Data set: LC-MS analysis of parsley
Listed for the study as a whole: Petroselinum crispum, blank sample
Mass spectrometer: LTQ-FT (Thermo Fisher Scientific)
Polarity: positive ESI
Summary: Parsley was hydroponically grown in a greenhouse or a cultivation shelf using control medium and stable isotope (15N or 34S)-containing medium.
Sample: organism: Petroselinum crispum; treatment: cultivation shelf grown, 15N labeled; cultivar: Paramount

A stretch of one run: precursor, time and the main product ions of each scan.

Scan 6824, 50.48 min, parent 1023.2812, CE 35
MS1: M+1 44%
[377.3915] 0.32
[679.3066] 0.27
[738.3342] 0.27
[860.4309] 0.27
[873.6147] 0.25
[893.1718] 0.25
[945.5244] 0.27
[951.1699] 0.25
[957.5691] 1.00
[979.5028] 0.42

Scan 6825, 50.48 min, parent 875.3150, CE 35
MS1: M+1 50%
[271.2297] 0.10
[519.2473] 0.19
[567.4639] 0.17
[599.2805] 0.21
[729.4139] 0.49
[746.3989] 0.14
[747.3294] 1.00
[761.0692] 0.16
[833.1857] 0.19
[859.3604] 0.49

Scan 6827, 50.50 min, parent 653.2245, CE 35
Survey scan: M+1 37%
[271.1279] 1.00
[272.1454] 0.90
[273.1409] 0.14
[313.1382] 0.16
[323.2753] 0.25
[519.1750] 0.27
[520.1821] 0.95
[521.1581] 0.22
[623.2043] 0.22
[635.3638] 0.16

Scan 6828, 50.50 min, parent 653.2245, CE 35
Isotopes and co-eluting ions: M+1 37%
[271.1044] 1.00
[272.0913] 0.58
[273.0455] 0.55
[295.1945] 0.42
[313.1442] 0.62
[323.1379] 0.95
[325.2440] 0.45
[521.2514] 0.85
[623.1739] 0.60
[635.2249] 0.46

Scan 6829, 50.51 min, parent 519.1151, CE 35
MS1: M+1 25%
[271.0627] 1.00
[433.1102] 0.05

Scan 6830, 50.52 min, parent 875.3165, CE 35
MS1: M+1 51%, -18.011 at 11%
[271.1491] 0.07
[519.1593] 0.18
[549.9402] 0.06
[567.2595] 0.06
[599.4241] 0.18
[685.5135] 0.11
[711.4767] 0.07
[729.2755] 0.33
[747.2889] 1.00
[859.4456] 0.47

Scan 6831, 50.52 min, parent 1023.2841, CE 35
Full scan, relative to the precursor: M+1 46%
[311.1567] 0.48
[681.3771] 0.51
[682.1866] 0.45
[699.2834] 0.42
[758.3613] 0.54
[776.4686] 0.36
[859.3832] 0.51
[875.7745] 0.63
[941.2902] 1.00
[1008.1436] 0.36

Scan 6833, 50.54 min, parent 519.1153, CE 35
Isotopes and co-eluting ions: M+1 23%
[271.0959] 1.00
[433.1840] 0.06

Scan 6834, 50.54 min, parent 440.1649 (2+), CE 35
[311.2197] 0.02
[366.1163] 0.20
[375.3684] 0.03
[422.3840] 0.02
[431.2206] 1.00
[585.1865] 0.02

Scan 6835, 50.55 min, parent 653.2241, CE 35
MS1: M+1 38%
[295.0800] 0.29
[313.2949] 0.38
[314.2274] 0.31
[324.1747] 0.37
[325.2286] 0.99
[341.9749] 0.26
[451.3506] 0.24
[579.3125] 0.24
[625.3337] 0.68
[637.2130] 1.00

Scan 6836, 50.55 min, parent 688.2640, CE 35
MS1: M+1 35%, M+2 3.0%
[439.0776] 0.05
[440.8081] 0.06
[521.3902] 0.08
[565.3736] 1.00
[566.4349] 0.36
[623.3686] 0.07
[652.0757] 0.10
[653.0121] 0.31
[669.3041] 0.44
[670.2364] 0.24

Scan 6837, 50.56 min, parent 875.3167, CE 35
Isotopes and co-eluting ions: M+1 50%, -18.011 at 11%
[519.0578] 0.12
[541.4693] 0.13
[549.3633] 0.09
[567.3271] 0.15
[599.3657] 0.29
[729.1389] 0.61
[747.2442] 1.00
[815.3258] 0.13
[858.5901] 0.18
[859.3591] 0.70

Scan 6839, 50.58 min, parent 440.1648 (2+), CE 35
[366.0319] 0.39
[366.8566] 0.19
[374.6584] 0.11
[375.3456] 0.05
[402.2923] 0.04
[408.2916] 0.03
[422.4869] 0.04
[431.1563] 1.00
[507.5818] 0.03
[695.2234] 0.03

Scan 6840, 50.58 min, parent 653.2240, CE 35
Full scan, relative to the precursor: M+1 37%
[296.1641] 0.26
[313.0962] 0.30
[323.3065] 0.65
[324.1765] 0.48
[325.1254] 0.42
[326.1053] 0.26
[421.3909] 0.29
[589.1132] 0.44
[625.1284] 0.54
[637.3099] 1.00

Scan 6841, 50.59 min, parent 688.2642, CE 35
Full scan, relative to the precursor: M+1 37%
[323.2991] 0.08
[431.4138] 0.10
[557.9916] 0.12
[565.3819] 1.00
[566.3546] 0.68
[594.3367] 0.08
[641.3431] 0.08
[653.0030] 0.29
[669.2952] 0.51
[670.3272] 0.64

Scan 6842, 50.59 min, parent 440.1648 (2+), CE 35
[366.2504] 0.15
[375.1760] 0.03
[431.2074] 1.00
[585.3109] 0.03

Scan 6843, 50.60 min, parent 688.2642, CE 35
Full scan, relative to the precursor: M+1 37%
[439.7469] 0.53
[440.6947] 0.24
[559.4359] 0.25
[566.3544] 1.00
[622.8154] 0.25
[623.8691] 0.19
[645.3527] 0.41
[652.9835] 0.29
[670.3845] 0.15
[671.5516] 0.54

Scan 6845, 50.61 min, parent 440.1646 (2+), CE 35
[366.2796] 0.15
[375.3131] 0.02
[431.2172] 1.00
[585.1600] 0.05

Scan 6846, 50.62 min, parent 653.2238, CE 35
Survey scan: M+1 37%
[296.2339] 0.28
[313.2025] 0.53
[323.1423] 0.36
[324.1961] 0.55
[325.2484] 1.00
[403.3422] 0.29
[479.3190] 0.30
[619.2601] 0.43
[625.1036] 0.42
[637.3917] 0.63

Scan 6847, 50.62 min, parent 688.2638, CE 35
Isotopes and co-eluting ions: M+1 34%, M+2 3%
[525.5458] 0.14
[537.6107] 0.14
[557.4147] 0.22
[565.2838] 1.00
[566.2199] 0.78
[611.2229] 0.15
[643.3200] 0.19
[652.9125] 0.39
[669.2867] 0.73
[670.3016] 0.45

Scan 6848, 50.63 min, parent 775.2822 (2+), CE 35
[311.1460] 0.03
[323.2370] 0.05
[325.3153] 0.06
[623.1432] 0.10
[653.0046] 0.32
[748.2185] 0.04
[757.2902] 0.03
[877.2405] 0.26
[878.2811] 1.00
[879.3599] 0.47

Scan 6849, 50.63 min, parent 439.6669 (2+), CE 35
[180.8886] 0.10
[365.2741] 0.99
[374.1742] 0.59
[392.2932] 0.11
[401.3592] 0.38
[407.6100] 0.10
[421.2572] 0.16
[430.1653] 1.00
[430.7899] 0.56
[567.2331] 0.14

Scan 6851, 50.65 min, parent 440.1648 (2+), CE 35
[146.9785] 0.03
[366.2859] 0.15
[375.2560] 0.02
[408.2982] 0.03
[431.2911] 1.00
[585.2239] 0.07

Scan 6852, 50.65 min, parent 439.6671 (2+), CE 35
[247.1590] 0.07
[300.3623] 0.09
[311.1955] 0.11
[365.1320] 0.91
[374.2646] 0.47
[401.3234] 0.43
[421.2899] 0.13
[430.2915] 1.00
[567.4766] 0.08
[697.1103] 0.07

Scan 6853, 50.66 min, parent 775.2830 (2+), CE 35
[311.1949] 0.07
[323.1609] 0.05
[325.2803] 0.07
[623.2161] 0.14
[653.0336] 0.37
[748.2805] 0.04
[756.9759] 0.05
[877.5707] 0.38
[878.3566] 1.00
[879.3834] 0.68

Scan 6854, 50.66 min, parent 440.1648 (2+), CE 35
[147.0100] 0.03
[277.1662] 0.02
[366.4798] 0.15
[375.3700] 0.03
[408.4358] 0.04
[431.4547] 1.00
[585.1862] 0.06
[586.2193] 0.04

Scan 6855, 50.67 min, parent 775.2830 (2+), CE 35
[311.2720] 0.04
[313.1906] 0.03
[323.2501] 0.05
[325.1784] 0.05
[623.1332] 0.08
[652.9939] 0.29
[749.3137] 0.06
[861.4129] 0.03
[878.4162] 0.41
[879.3140] 1.00

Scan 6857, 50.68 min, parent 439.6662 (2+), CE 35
[146.9123] 0.11
[311.1904] 0.10
[365.3763] 0.88
[366.2011] 0.09
[374.2050] 0.49
[401.2120] 0.25
[421.3182] 0.10
[430.1706] 1.00
[430.9612] 0.35
[567.2678] 0.11

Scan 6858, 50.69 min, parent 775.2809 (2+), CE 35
[311.1361] 0.05
[313.1605] 0.05
[323.2844] 0.07
[623.2361] 0.11
[652.9928] 0.36
[748.1555] 0.06
[757.4510] 0.04
[877.3343] 0.24
[878.3085] 1.00
[879.3555] 0.72

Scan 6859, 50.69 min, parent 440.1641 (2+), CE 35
[147.0301] 0.04
[277.0943] 0.03
[366.3499] 0.15
[375.3498] 0.04
[408.3829] 0.05
[431.3956] 1.00
[585.2546] 0.09
[586.3312] 0.04

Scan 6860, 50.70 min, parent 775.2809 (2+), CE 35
[313.0522] 0.03
[323.2104] 0.06
[325.2573] 0.03
[440.3032] 0.04
[623.1601] 0.08
[653.0066] 0.28
[749.4238] 0.06
[861.3695] 0.03
[878.2990] 0.31
[879.2828] 1.00

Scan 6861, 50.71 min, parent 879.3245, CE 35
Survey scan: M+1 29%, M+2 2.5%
[455.3638] 0.20
[600.4665] 0.12
[601.3652] 0.32
[619.2551] 0.25
[730.4910] 0.30
[731.4009] 0.41
[748.2528] 0.44
[749.3365] 1.00
[860.4008] 0.21
[861.3882] 0.44

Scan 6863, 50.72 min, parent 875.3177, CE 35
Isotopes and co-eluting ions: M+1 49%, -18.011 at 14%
[563.9576] 0.13
[565.4546] 1.00
[695.4306] 0.14
[701.5598] 0.16
[727.4796] 0.30
[745.3734] 0.44
[746.4039] 0.10
[799.1265] 0.13
[831.5140] 0.12
[857.2467] 0.21

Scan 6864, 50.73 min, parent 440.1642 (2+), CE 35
[146.9409] 0.04
[277.0893] 0.03
[366.3963] 0.14
[375.2509] 0.02
[408.8087] 0.02
[431.4145] 1.00
[455.1500] 0.02
[585.1589] 0.09
[586.2021] 0.06

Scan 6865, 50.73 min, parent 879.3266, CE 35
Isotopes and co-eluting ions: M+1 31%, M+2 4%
[455.3543] 0.25
[600.4300] 0.11
[601.3359] 0.35
[619.2578] 0.28
[730.2919] 0.20
[731.3499] 0.55
[748.2454] 0.41
[749.2768] 1.00
[860.3340] 0.26
[861.3582] 0.48

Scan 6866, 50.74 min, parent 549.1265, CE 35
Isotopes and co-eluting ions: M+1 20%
[301.1567] 1.00
[463.1061] 0.26
[505.2356] 0.05
[531.1755] 0.04

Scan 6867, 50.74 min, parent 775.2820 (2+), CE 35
[311.2395] 0.03
[323.2475] 0.04
[325.1963] 0.04
[440.1573] 0.04
[623.1342] 0.08
[652.9994] 0.27
[749.3598] 0.05
[861.0747] 0.03
[878.2108] 0.32
[879.2631] 1.00

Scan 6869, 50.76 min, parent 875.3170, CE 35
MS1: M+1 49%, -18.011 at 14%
[273.2837] 0.05
[564.4883] 0.07
[565.3293] 0.51
[617.1083] 0.06
[727.2224] 0.18
[745.2953] 1.00
[803.3839] 0.06
[813.5875] 0.07
[856.8842] 0.46
[857.5800] 0.08

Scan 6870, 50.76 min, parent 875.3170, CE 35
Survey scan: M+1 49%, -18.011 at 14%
[355.1356] 0.26
[520.4118] 0.30
[565.3563] 0.56
[566.5373] 0.42
[702.5352] 0.24
[728.2116] 0.61
[745.4692] 1.00
[746.4605] 0.81
[857.3997] 0.22
[858.2683] 0.50

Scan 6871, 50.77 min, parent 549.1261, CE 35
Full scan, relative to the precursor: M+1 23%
[255.1083] 0.03
[301.1133] 1.00
[463.0699] 0.26
[505.1756] 0.05
[531.1399] 0.04

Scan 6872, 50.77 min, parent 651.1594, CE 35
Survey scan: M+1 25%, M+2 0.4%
[271.0991] 1.00
[403.2305] 0.02
[433.1452] 0.05
[475.1300] 0.04
[519.2321] 0.67
[565.0764] 0.07

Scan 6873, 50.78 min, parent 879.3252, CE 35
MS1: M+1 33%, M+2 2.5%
[455.3521] 0.23
[600.4401] 0.16
[601.3431] 0.36
[619.3325] 0.25
[730.3321] 0.25
[731.3781] 0.63
[748.2565] 0.41
[749.2673] 1.00
[860.3570] 0.26
[861.3566] 0.55

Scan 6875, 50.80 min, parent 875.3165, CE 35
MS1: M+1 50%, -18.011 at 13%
[547.2036] 0.13
[565.4294] 0.75
[686.9837] 0.11
[745.3204] 1.00
[799.1379] 0.12
[801.4044] 0.12
[831.3353] 0.13
[845.1649] 0.13
[857.1074] 0.33
[857.8334] 0.17

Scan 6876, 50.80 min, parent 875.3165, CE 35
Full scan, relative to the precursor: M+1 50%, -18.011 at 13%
[461.4362] 0.16
[494.4263] 0.18
[565.3182] 1.00
[567.6369] 0.15
[599.1342] 0.18
[727.5051] 0.14
[745.4648] 0.74
[746.4598] 0.89
[844.2036] 0.22
[857.4023] 0.27

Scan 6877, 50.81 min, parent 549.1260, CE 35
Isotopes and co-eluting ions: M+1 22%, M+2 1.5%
[255.1858] 0.04
[301.1378] 1.00
[417.1517] 0.02
[463.1414] 0.26
[505.2283] 0.06
[531.1229] 0.04

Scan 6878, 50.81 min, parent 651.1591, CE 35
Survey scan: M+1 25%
[271.0757] 1.00
[403.2513] 0.03
[433.2114] 0.05
[475.1464] 0.03
[519.1542] 0.61
[565.1923] 0.06

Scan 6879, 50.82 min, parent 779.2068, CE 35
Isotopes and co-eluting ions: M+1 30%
[271.0833] 0.88
[272.1331] 0.03
[433.1384] 0.08
[475.2535] 0.04
[519.1896] 1.00
[520.1811] 0.06
[531.2380] 0.05
[693.1938] 0.04
[761.3412] 0.03

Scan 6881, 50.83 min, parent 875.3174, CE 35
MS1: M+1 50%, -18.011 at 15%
[324.0244] 0.16
[522.3846] 0.24
[539.9108] 0.20
[565.2908] 0.41
[745.5190] 0.60
[746.3852] 1.00
[800.6629] 0.25
[830.9979] 0.17
[857.3878] 0.48
[858.1192] 0.19

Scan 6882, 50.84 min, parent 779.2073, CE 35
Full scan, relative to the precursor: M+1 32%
[271.1085] 0.86
[272.1295] 0.02
[433.2050] 0.10
[475.1990] 0.04
[501.1570] 0.02
[519.1411] 1.00
[520.1774] 0.04
[531.1608] 0.06
[693.2819] 0.03
[761.3063] 0.03

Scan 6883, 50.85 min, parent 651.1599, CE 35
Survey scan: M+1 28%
[271.0857] 1.00
[403.2554] 0.02
[433.1216] 0.05
[475.2017] 0.04
[519.1471] 0.65
[565.1239] 0.06

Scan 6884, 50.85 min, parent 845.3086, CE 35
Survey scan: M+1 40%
[365.3345] 0.43
[399.1229] 0.26
[519.3764] 0.29
[595.2604] 0.34
[664.2275] 0.25
[665.3518] 0.34
[703.4902] 0.43
[766.6229] 0.34
[783.6214] 0.52
[827.3070] 1.00

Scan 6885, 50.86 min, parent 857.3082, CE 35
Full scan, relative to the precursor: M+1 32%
[271.0539] 0.34
[321.2542] 0.23
[471.2339] 0.23
[489.4316] 0.27
[499.3295] 0.40
[501.4237] 1.00
[519.2753] 0.78
[695.2786] 0.17
[827.2983] 0.58
[839.3112] 0.77

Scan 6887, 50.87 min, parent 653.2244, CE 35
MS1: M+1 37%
[271.0793] 0.88
[272.1133] 0.76
[295.1945] 0.23
[311.1596] 0.22
[313.1052] 0.26
[323.2352] 0.45
[520.1606] 1.00
[521.2126] 0.40
[623.3087] 0.32
[635.3064] 0.23

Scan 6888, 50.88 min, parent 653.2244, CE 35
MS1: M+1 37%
[291.1917] 0.20
[295.1731] 0.41
[311.1404] 0.41
[313.1692] 0.61
[323.1930] 1.00
[325.1910] 0.50
[401.2982] 0.23
[605.2047] 0.24
[623.1376] 0.71
[635.2413] 0.22

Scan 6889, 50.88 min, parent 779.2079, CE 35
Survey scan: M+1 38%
[271.1236] 0.87
[433.1265] 0.10
[475.1766] 0.04
[519.1539] 1.00
[520.2079] 0.02
[531.2293] 0.05
[693.2009] 0.04
[761.3368] 0.02

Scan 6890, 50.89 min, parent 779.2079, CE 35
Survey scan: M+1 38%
[271.0961] 0.74
[272.1756] 0.03
[433.1270] 0.08
[475.1777] 0.04
[501.1766] 0.02
[519.1837] 1.00
[520.2669] 0.05
[531.1976] 0.05
[693.1788] 0.04
[761.2252] 0.02

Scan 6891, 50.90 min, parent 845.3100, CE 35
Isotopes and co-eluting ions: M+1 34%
[271.0319] 0.93
[321.1364] 0.74
[351.2458] 0.42
[518.9765] 0.44
[589.3687] 0.42
[659.5751] 0.77
[665.1877] 0.49
[683.3463] 0.57
[809.2921] 0.97
[827.3122] 1.00

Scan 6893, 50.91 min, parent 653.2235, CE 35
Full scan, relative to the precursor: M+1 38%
[271.0874] 1.00
[272.0970] 0.89
[311.1293] 0.41
[313.1504] 0.66
[323.1526] 0.94
[325.2677] 0.38
[520.1680] 0.64
[521.1450] 0.50
[623.2697] 0.76
[635.1844] 0.58

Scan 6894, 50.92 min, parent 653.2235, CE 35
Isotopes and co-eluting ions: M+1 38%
[291.1858] 0.21
[295.0943] 0.39
[311.1634] 0.41
[313.1271] 0.61
[323.1895] 1.00
[325.2665] 0.51
[341.1449] 0.19
[605.1588] 0.22
[623.1701] 0.59
[635.1747] 0.19

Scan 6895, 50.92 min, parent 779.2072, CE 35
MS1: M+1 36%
[271.1044] 0.72
[272.1068] 0.03
[433.1569] 0.08
[475.2161] 0.04
[519.1697] 1.00
[520.1806] 0.05
[531.2126] 0.05
[693.1805] 0.04
[761.1276] 0.02

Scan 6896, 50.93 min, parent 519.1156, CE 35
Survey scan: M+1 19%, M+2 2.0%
[271.0612] 1.00
[433.0950] 0.03

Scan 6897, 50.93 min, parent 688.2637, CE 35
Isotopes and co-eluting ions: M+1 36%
[324.9622] 0.37
[549.0984] 0.38
[558.3248] 0.32
[559.3852] 0.32
[588.5634] 0.32
[609.4249] 0.29
[624.1609] 0.49
[646.2568] 0.32
[671.4210] 1.00
[679.5833] 0.29

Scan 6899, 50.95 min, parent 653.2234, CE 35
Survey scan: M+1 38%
[271.0518] 0.99
[272.0674] 0.91
[273.1223] 0.42
[311.2514] 0.36
[313.1439] 0.48
[323.2055] 0.71
[520.1393] 1.00
[521.2188] 0.69
[623.1277] 0.56
[635.1763] 0.42

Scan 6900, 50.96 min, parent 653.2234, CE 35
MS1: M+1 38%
[291.1748] 0.25
[295.1453] 0.39
[311.1763] 0.44
[313.0936] 0.59
[323.2505] 1.00
[325.1904] 0.52
[401.2947] 0.21
[587.2121] 0.22
[605.1378] 0.22
[623.1746] 0.66

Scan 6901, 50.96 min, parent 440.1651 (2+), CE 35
[147.0278] 0.07
[277.1379] 0.06
[357.2503] 0.03
[366.1942] 0.27
[375.2718] 0.03
[393.2358] 0.04
[408.2055] 0.06
[431.1920] 1.00
[455.3571] 0.05
[585.2308] 0.13

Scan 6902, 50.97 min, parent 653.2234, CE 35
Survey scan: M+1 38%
[291.3105] 0.27
[313.0921] 0.48
[314.1856] 0.41
[323.2896] 0.49
[324.1784] 0.89
[325.2624] 1.00
[379.4520] 0.23
[581.0672] 0.21
[625.1312] 0.59
[637.2700] 0.84

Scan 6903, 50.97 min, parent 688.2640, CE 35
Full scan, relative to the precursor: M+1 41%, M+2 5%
[378.2615] 0.29
[458.5491] 0.28
[558.4394] 0.14
[565.6360] 0.16
[570.2994] 0.19
[587.3544] 0.49
[639.1026] 0.19
[652.6522] 1.00
[653.2720] 0.69
[670.4004] 0.30

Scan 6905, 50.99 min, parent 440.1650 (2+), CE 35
[146.9583] 0.05
[277.1549] 0.06
[365.4984] 0.11
[366.2321] 0.28
[375.1544] 0.17
[401.9007] 0.13
[408.2783] 0.11
[431.1252] 1.00
[431.7702] 0.07
[585.1548] 0.15

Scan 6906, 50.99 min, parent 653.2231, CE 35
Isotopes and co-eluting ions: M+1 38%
[292.1329] 0.46
[296.2270] 0.96
[314.2528] 0.56
[324.1674] 1.00
[325.0593] 0.75
[589.7479] 0.53
[619.0375] 0.60
[625.1544] 0.90
[636.8135] 0.71
[637.4389] 0.85

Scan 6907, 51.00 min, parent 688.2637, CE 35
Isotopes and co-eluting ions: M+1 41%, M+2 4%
[324.8896] 0.19
[473.1575] 0.10
[477.2978] 0.09
[557.3559] 0.08
[569.4085] 0.23
[587.3729] 0.11
[623.1603] 0.24
[652.9473] 1.00
[669.5400] 0.32
[670.3257] 0.11

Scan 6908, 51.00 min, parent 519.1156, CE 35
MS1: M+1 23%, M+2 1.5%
[271.0926] 1.00
[433.1091] 0.03

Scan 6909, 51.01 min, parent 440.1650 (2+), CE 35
[146.9228] 0.04
[277.0888] 0.04
[366.1406] 0.22
[366.7765] 0.09
[375.3436] 0.10
[402.1468] 0.04
[408.3091] 0.06
[431.3365] 1.00
[585.2571] 0.09
[586.2414] 0.04

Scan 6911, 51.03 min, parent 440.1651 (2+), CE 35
[146.9169] 0.06
[277.0944] 0.04
[311.0511] 0.04
[366.1523] 0.29
[375.2802] 0.04
[393.2376] 0.03
[402.0923] 0.04
[408.2354] 0.05
[431.1808] 1.00
[585.2364] 0.14

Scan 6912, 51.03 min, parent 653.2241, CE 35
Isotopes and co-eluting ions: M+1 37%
[293.2336] 0.39
[313.2883] 0.53
[314.0687] 0.58
[325.2685] 0.94
[523.1974] 0.57
[619.1602] 0.55
[623.2318] 0.46
[624.8741] 1.00
[636.6334] 0.90
[637.5042] 0.50

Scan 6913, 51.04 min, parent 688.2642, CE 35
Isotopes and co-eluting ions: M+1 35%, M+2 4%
[323.3170] 0.16
[325.1986] 0.18
[507.4250] 0.10
[557.4847] 0.13
[569.3396] 0.30
[587.1566] 0.19
[623.1528] 0.29
[652.1942] 0.12
[653.0147] 1.00
[669.3647] 0.12

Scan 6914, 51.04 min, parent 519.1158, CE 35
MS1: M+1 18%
[271.0818] 1.00
[433.1793] 0.04

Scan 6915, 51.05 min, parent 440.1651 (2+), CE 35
[147.0139] 0.06
[311.0889] 0.05
[365.5361] 0.05
[366.3998] 0.33
[375.4681] 0.12
[402.2860] 0.05
[408.3321] 0.05
[431.4040] 1.00
[585.1293] 0.12
[586.2411] 0.06

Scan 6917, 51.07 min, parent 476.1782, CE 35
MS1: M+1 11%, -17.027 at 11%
[170.1025] 0.15
[211.0286] 1.00
[319.0683] 0.19
[401.9741] 0.16
[405.0764] 0.12
[410.7809] 0.10
[423.0014] 0.08
[441.1813] 0.13
[459.0346] 0.13
[467.2745] 0.05

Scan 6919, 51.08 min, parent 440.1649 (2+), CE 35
[146.9956] 0.05
[277.1444] 0.04
[311.0676] 0.06
[366.0604] 0.40
[366.7130] 0.06
[375.2141] 0.12
[402.1995] 0.09
[431.2558] 1.00
[569.3870] 0.04
[585.3369] 0.12

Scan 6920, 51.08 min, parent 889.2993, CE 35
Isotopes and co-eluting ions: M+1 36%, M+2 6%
[461.2164] 0.18
[471.1500] 0.16
[506.5029] 0.17
[553.8137] 0.23
[695.5208] 0.18
[747.2839] 1.00
[759.1545] 0.51
[853.8864] 0.35
[871.2543] 0.55
[872.0236] 0.22

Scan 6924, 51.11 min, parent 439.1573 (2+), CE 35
[311.2076] 0.25
[365.0715] 1.00
[373.4541] 0.09
[374.1796] 0.11
[400.4576] 0.24
[401.1815] 0.27
[429.5818] 0.15
[430.2526] 0.27
[567.2731] 0.18
[747.3809] 0.08

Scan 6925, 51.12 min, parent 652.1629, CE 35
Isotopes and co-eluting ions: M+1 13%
[271.1287] 1.00
[272.1398] 0.16
[403.2086] 0.02
[433.1578] 0.05
[475.1401] 0.04
[519.1627] 0.64
[520.2360] 0.20
[565.1544] 0.07

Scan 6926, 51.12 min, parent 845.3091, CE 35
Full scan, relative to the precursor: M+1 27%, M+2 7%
[373.3374] 0.15
[499.3090] 0.24
[535.3471] 0.36
[589.3067] 0.17
[664.8080] 0.22
[665.4149] 1.00
[715.4149] 0.13
[769.4178] 0.35
[801.5577] 0.26
[827.3440] 0.40

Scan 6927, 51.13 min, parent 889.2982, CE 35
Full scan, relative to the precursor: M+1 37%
[323.1474] 0.65
[623.4339] 0.37
[697.4752] 0.33
[741.5900] 0.39
[747.7683] 0.37
[775.5159] 0.37
[786.2952] 0.39
[853.5285] 0.41
[863.7573] 0.82
[871.3428] 1.00

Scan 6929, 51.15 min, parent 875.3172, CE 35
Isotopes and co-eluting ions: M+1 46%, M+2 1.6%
[385.3757] 0.06
[521.4165] 0.04
[565.3749] 1.00
[713.4241] 0.06
[727.4385] 0.07
[744.5977] 0.07
[745.3093] 0.52
[813.2433] 0.04
[831.3464] 0.04
[856.9357] 0.18

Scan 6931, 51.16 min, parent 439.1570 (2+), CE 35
[311.0858] 0.25
[365.0891] 1.00
[373.6251] 0.16
[374.2676] 0.15
[400.4459] 0.24
[401.2499] 0.29
[429.5530] 0.14
[430.2593] 0.26
[567.3006] 0.18
[747.2816] 0.08

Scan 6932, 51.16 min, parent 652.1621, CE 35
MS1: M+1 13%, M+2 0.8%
[271.0969] 1.00
[272.1101] 0.25
[403.2690] 0.03
[433.1551] 0.04
[434.2789] 0.02
[475.1548] 0.03
[519.1652] 0.63
[520.1577] 0.28
[565.1799] 0.06
[566.1801] 0.03

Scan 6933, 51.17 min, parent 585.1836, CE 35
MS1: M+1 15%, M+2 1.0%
[437.3552] 0.05
[455.3109] 0.22
[506.3405] 0.07
[523.4258] 0.08
[524.4875] 0.70
[525.4814] 0.10
[548.1785] 0.06
[549.1968] 0.08
[566.3754] 1.00
[567.4363] 0.49

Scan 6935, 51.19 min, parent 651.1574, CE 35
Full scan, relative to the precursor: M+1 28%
[271.1201] 1.00
[433.1216] 0.05
[475.2463] 0.03
[519.1328] 0.65
[565.1281] 0.06

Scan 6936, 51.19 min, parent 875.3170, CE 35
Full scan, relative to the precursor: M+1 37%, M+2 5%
[564.4214] 0.09
[565.4050] 1.00
[566.5973] 0.04
[713.2604] 0.08
[727.5493] 0.04
[744.2710] 0.05
[745.3447] 0.55
[799.3405] 0.09
[831.4568] 0.03
[857.3526] 0.22

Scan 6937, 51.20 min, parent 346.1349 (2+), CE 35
[122.9413] 0.03
[276.0811] 0.24
[327.4901] 0.02
[328.2775] 0.02
[337.0138] 1.00
[550.6605] 0.02
[551.3351] 0.08

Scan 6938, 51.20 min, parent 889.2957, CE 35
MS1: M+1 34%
[322.0274] 0.31
[509.1807] 0.40
[693.7079] 0.32
[803.7702] 0.36
[818.1098] 0.34
[839.7164] 0.61
[853.5806] 0.81
[867.5860] 0.56
[870.5500] 1.00
[871.3327] 0.48

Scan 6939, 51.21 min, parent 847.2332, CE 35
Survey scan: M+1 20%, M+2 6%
[271.0489] 0.73
[433.1062] 0.11
[519.1393] 1.00
[545.2177] 0.06
[563.2419] 0.16
[581.2727] 0.16
[666.4788] 0.03
[793.2276] 0.05
[811.4149] 0.10
[829.0980] 0.49

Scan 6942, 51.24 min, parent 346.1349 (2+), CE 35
[122.9674] 0.04
[276.0634] 0.22
[327.2999] 0.02
[328.2579] 0.03
[337.0645] 1.00
[551.3933] 0.08

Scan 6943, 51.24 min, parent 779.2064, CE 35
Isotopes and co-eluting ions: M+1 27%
[271.1726] 1.00
[272.1935] 0.02
[433.1360] 0.06
[513.2812] 0.02
[519.1706] 0.88
[520.2665] 0.02
[531.2711] 0.10
[760.2969] 0.03
[761.2753] 0.05

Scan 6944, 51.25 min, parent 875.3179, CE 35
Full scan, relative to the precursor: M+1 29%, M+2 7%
[385.3907] 0.03
[565.3336] 1.00
[695.5779] 0.03
[713.3610] 0.05
[727.4399] 0.05
[744.6006] 0.12
[745.4560] 0.40
[799.3292] 0.07
[830.7527] 0.04
[857.2791] 0.11

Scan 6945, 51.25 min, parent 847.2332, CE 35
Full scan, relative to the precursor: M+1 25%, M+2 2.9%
[271.1289] 0.67
[433.1755] 0.08
[519.2441] 1.00
[545.3120] 0.08
[563.2082] 0.15
[581.2749] 0.16
[793.2542] 0.07
[811.2868] 0.14
[828.7292] 0.09
[829.3310] 0.41

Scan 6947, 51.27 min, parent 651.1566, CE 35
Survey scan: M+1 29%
[271.0959] 1.00
[403.2499] 0.02
[433.1635] 0.05
[475.2136] 0.04
[519.1365] 0.68
[565.1783] 0.06

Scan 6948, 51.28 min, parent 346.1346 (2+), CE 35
[122.9435] 0.04
[276.0838] 0.25
[327.1068] 0.03
[328.2213] 0.03
[336.9991] 1.00
[551.2767] 0.07

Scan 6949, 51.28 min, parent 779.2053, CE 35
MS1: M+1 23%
[271.1644] 0.96
[272.1171] 0.02
[433.1398] 0.02
[475.1939] 0.03
[519.1766] 1.00
[520.1906] 0.05
[531.1978] 0.10
[693.0223] 0.05
[760.4600] 0.04
[761.4566] 0.04
